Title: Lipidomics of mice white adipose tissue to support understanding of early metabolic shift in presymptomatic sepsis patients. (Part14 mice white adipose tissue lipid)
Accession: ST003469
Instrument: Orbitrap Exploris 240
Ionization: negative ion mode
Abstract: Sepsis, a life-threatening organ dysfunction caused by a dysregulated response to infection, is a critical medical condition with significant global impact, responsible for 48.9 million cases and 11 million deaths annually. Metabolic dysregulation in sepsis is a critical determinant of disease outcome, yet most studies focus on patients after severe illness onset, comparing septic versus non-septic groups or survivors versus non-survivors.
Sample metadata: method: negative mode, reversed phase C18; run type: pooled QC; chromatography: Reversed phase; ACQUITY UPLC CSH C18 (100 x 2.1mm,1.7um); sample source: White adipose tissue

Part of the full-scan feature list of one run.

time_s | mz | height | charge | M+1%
832 | 1413.163 | 3.9e5 | - | -
832 | 1249.216 | 3.5e6 | 1 | 80
832 | 1247.219 | 2.6e6 | 1 | 102
832 | 1164.214 | 1.3e6 | 1 | 54
832 | 1279.296 | 9.5e5 | 1 | 87
832 | 1414.165 | 7.8e5 | 1 | 98
832 | 1471.344 | 7.2e5 | 1 | 116
832 | 684.570 | 5.8e5 | 1 | 54
832 | 1417.155 | 4.0e5 | - | -
832 | 1340.256 | 3.8e5 | 1 | 70
832 | 886.654 | 3.3e5 | - | -
833 | 1263.138 | 2.5e6 | 1 | 118
833 | 1380.221 | 8.0e5 | - | -
833 | 828.657 | 7.5e5 | 1 | 67
833 | 1475.124 | 6.4e5 | 1 | 93
833 | 1304.207 | 5.0e5 | - | -
833 | 1383.215 | 4.7e5 | 1 | 45
833 | 1473.125 | 4.4e5 | - | -
833 | 833.674 | 4.0e5 | - | -
834 | 1431.117 | 1.1e6 | - | -
834 | 1354.202 | 6.1e5 | 1 | 125
834 | 1353.197 | 4.5e5 | - | -
834 | 1459.199 | 3.5e5 | 1 | 94
834 | 1428.120 | 1.5e6 | - | -
834 | 1337.195 | 1.2e6 | - | -
834 | 1357.187 | 3.7e5 | - | -
835 | 690.604 | 2.4e6 | 1 | 59
835 | 1331.167 | 1.1e6 | 1 | 50
835 | 1322.270 | 6.9e5 | - | -
835 | 680.575 | 4.0e5 | - | -
836 | 1011.199 | 2.5e6 | 1 | 95
836 | 1325.195 | 1.6e6 | 1 | 127
836 | 1073.165 | 9.3e5 | - | -
836 | 664.588 | 9.1e5 | - | -
836 | 310.931 | 6.5e5 | - | -
836 | 227.494 | 5.9e5 | - | -
836 | 440.888 | 4.5e5 | - | -
836 | 203.087 | 3.3e6 | - | -
836 | 1248.500 | 3.2e6 | 1 | 90
836 | 1037.233 | 3.1e6 | 1 | 101
